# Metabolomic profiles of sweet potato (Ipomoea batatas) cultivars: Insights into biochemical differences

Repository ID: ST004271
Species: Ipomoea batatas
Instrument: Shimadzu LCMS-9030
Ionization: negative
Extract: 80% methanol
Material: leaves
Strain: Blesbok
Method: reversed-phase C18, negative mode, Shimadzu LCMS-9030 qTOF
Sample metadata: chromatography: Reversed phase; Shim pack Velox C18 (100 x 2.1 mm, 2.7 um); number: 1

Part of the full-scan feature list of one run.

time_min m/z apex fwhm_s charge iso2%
7.09 531.3185 2.6e3 5 1 -
7.09 951.5584 1.9e3 7 - -
7.09 565.4926 1.3e3 2 - -
7.09 702.3606 9.4e2 9 - -
7.09 616.3029 3.3e3 7 - -
7.09 419.2211 3.2e3 9 1 -
7.09 478.2941 1.2e3 5 - -
7.09 557.3040 9.7e2 6 - -
7.10 664.2584 1.1e3 5 - -
7.10 704.2502 9.1e2 7 - -
7.11 701.3562 2.4e3 6 - -
7.11 565.4583 1.8e3 4 - -
7.11 564.6147 9.5e2 1 - -
7.11 764.5285 2.3e3 7 - -
7.11 633.3231 2.1e3 7 - -
7.11 569.2740 1.3e3 7 - -
7.11 555.3065 2.5e3 8 - -
7.12 527.3006 1.5e3 4 - -
7.13 522.2755 2.4e3 7 - -
7.13 463.2485 9.1e2 5 - -
7.13 520.4080 1.7e3 4 - -
7.13 830.5038 1.3e3 6 - -
7.13 542.2514 2.4e3 16 - -
7.14 565.4749 2.1e3 2 - -
7.14 520.3928 1.5e3 1 - -
7.14 479.2425 9.6e2 9 - -
7.14 621.2380 1.4e3 6 - -
7.15 595.4368 3.2e3 2 - -
7.15 379.1569 9.9e2 11 - -
7.15 540.3318 2.0e3 7 1 -
7.15 375.1855 1.7e3 7 - -
7.15 595.8204 1.0e3 2 - -
7.16 595.1561 3.3e3 1 1 -
7.16 580.4474 1.7e3 1 - -
7.16 275.1687 1.3e3 9 - -
7.16 595.6137 1.3e3 3 - -
7.16 596.5494 1.2e3 3 - -
7.17 596.9148 1.3e3 2 - -
7.18 596.0533 2.1e3 2 - -
7.18 595.8047 1.7e3 5 - -
7.18 595.7049 1.7e3 3 - -
7.18 579.8686 1.3e3 4 3 -
7.18 596.2550 1.2e3 2 - -
7.18 596.6599 1.2e3 2 - -
7.18 870.3796 9.4e2 14 - -
7.18 580.4608 1.4e3 1 - -
7.18 597.9537 1.0e3 7 - -
7.18 580.5634 9.7e2 2 2 -
7.18 696.2181 2.6e3 7 - -
7.18 596.5734 1.4e3 2 - -
7.19 596.8990 2.3e3 2 - -
7.19 595.8344 1.9e3 5 - -
7.19 580.8401 1.1e3 7 - -
7.19 580.0083 1.0e3 2 - -
7.19 312.1723 3.8e3 14 - -
7.19 580.1472 2.3e3 3 1 -
7.19 596.1294 1.8e3 3 - -
7.19 596.8040 1.3e3 13 - -
7.19 579.8872 1.3e3 1 - -
7.19 749.2238 1.2e3 7 - -
7.19 598.1023 9.0e2 7 1 -
7.20 597.0351 2.1e3 6 - -
7.20 596.9205 2.0e3 5 - -
7.20 580.9237 1.2e3 2 - -
7.20 597.9023 1.0e3 3 - -
7.20 580.9504 9.3e2 4 - -
7.20 597.1403 2.0e3 5 - -
7.20 869.3752 2.0e3 14 - -
7.20 596.6248 2.0e3 3 - -
7.20 697.2180 1.9e3 8 - -
7.20 596.8336 1.8e3 7 - -
7.20 579.7610 1.0e3 2 - -
7.21 596.9503 2.1e3 9 - -
7.21 596.9799 1.7e3 9 - -
7.21 596.5176 1.5e3 1 - -
7.21 597.2363 1.5e3 2 - -
7.21 580.8951 1.4e3 2 - -
7.21 599.3014 1.2e3 11 - -
7.21 580.1766 2.4e3 1 - -
7.21 597.0676 2.3e3 7 - -
7.21 596.5421 2.0e3 5 - -
7.21 596.7763 1.7e3 7 - -
7.21 595.5813 1.5e3 7 2 -
7.21 597.4971 1.4e3 6 2 -
7.21 579.7260 1.3e3 1 - -
7.21 596.7146 1.1e3 3 - -
7.21 579.1928 3.4e3 2 - -
7.21 595.7319 3.0e3 2 - -
7.21 597.0057 1.9e3 4 - -
7.21 596.1105 1.5e3 6 - -
7.21 596.2519 1.4e3 6 - -
7.21 313.1667 1.3e3 10 - -
7.21 579.8325 1.3e3 2 - -
7.21 579.9933 1.2e3 4 - -
7.22 596.4111 2.6e3 11 3 -
7.22 597.4468 2.3e3 4 - -
7.22 506.3261 2.7e3 12 - -
7.22 580.4192 1.8e3 2 - -
7.22 595.6487 1.6e3 5 2 -
7.22 463.2473 1.4e3 10 1 -
7.22 580.7215 1.3e3 4 - -
7.22 271.2278 1.6e3 5 - -
7.22 579.5461 1.5e3 4 - -
7.22 597.5630 1.1e3 5 2 -
7.22 581.4621 9.6e2 5 - -
7.22 595.7521 9.1e2 5 - -
7.23 596.5930 1.9e3 1 2 -
7.23 580.1419 1.9e3 3 - -
7.23 595.8954 1.4e3 7 - -
7.23 580.1955 1.2e3 2 - -
7.23 579.5539 1.1e3 2 - -
7.23 595.4797 3.4e3 4 - -
7.23 597.2102 1.7e3 2 - -
7.23 580.2277 1.3e3 2 - -
7.23 595.7706 1.1e3 7 - -
7.23 735.2091 1.5e3 6 - -
7.24 595.1289 2.4e3 2 - -
7.24 595.9138 1.3e3 1 - -
7.25 596.2007 2.5e3 2 - -
7.25 595.0927 1.7e3 2 - -
7.25 595.5083 1.6e3 5 - -
7.25 579.5167 1.1e3 3 - -
7.25 279.1652 1.1e3 3 - -
7.25 596.6067 9.3e2 2 - -
7.25 596.8665 2.0e3 8 - -
7.25 653.2502 1.6e3 7 1 -
7.25 597.5305 1.3e3 8 - -
7.25 596.2348 1.2e3 8 - -
7.25 579.8776 1.1e3 2 - -
7.26 597.0067 1.6e3 4 - -
7.26 597.5984 1.0e3 9 - -
7.26 597.8354 9.0e2 5 - -
7.26 595.5463 2.2e3 9 - -
7.26 595.6436 1.1e3 2 - -
7.26 507.3298 9.8e2 6 - -
7.26 833.5200 9.4e2 7 - -
7.26 579.4007 9.4e2 2 - -
7.26 579.0801 9.1e2 1 - -
7.27 648.2768 2.6e3 10 - -
7.27 595.6798 2.2e3 4 2 -
7.27 579.6592 1.6e3 1 - -
7.27 665.2832 1.5e3 9 - -
7.27 579.5676 1.4e3 1 - -
7.27 598.0372 1.2e3 7 - -
7.27 637.2593 1.1e3 2 - -
7.27 313.1692 9.4e2 2 - -
7.27 596.5475 1.7e3 1 - -
7.27 731.2651 3.0e3 9 - -
7.27 130.9439 2.1e3 8 - -
7.27 580.1688 2.0e3 2 - -
7.27 595.8602 1.2e3 3 - -
7.28 597.4102 1.8e3 10 - -
7.28 596.0763 1.7e3 2 - -
7.28 579.9194 1.3e3 2 - -
7.28 581.1088 9.8e2 6 - -
7.28 649.2800 9.3e2 3 - -
7.28 596.2115 2.1e3 3 - -
7.28 715.2553 2.0e3 10 - -
7.28 595.8227 1.8e3 2 - -
7.28 581.4175 1.7e3 2 - -
7.28 117.9280 1.5e3 5 - -
7.28 132.9231 1.5e3 5 - -
7.28 580.3937 1.2e3 14 - -
7.28 580.8086 1.2e3 3 - -
7.28 595.6150 1.2e3 3 - -
7.29 595.7058 1.4e3 4 - -
7.29 799.2530 1.3e3 5 - -
7.29 649.2757 1.2e3 9 - -
7.29 732.2682 1.0e3 9 - -
7.29 596.0003 2.1e3 2 - -
7.29 567.2862 1.7e3 9 1 -
7.29 375.1489 1.6e3 4 - -
7.29 553.3164 1.4e3 2 - -
7.29 434.1856 1.1e3 7 2 -
7.29 423.2269 9.9e2 2 - -
7.29 397.2274 2.7e3 9 1 -
7.29 427.1449 2.3e3 4 1 -
7.29 809.5006 2.3e3 3 - -
7.29 580.1536 2.0e3 2 - -
7.29 595.8471 1.4e3 2 - -
7.29 811.4991 1.2e3 3 - -
7.29 112.9854 1.2e3 5 - -
7.29 595.9128 9.9e2 2 - -
7.29 561.1243 9.7e2 2 - -
7.29 951.4797 9.2e2 2 1 -
7.30 441.2534 2.5e3 5 - -
7.30 406.1464 1.8e3 7 1 -
7.30 425.2700 1.5e3 3 1 -
7.30 595.8975 1.4e3 4 - -
7.30 535.3869 1.4e3 4 - -
7.30 144.9233 1.4e3 6 - -
7.30 493.1366 1.4e3 3 - -
7.30 583.2888 1.3e3 7 - -
7.30 696.3715 1.1e3 3 1 -
7.30 596.0434 2.7e3 3 - -
7.30 657.3686 2.5e3 4 1 54
7.30 533.2896 1.9e3 6 1 -
7.30 580.1991 1.6e3 2 - -
7.30 426.1520 1.5e3 3 - -
7.30 595.7416 1.2e3 2 - -
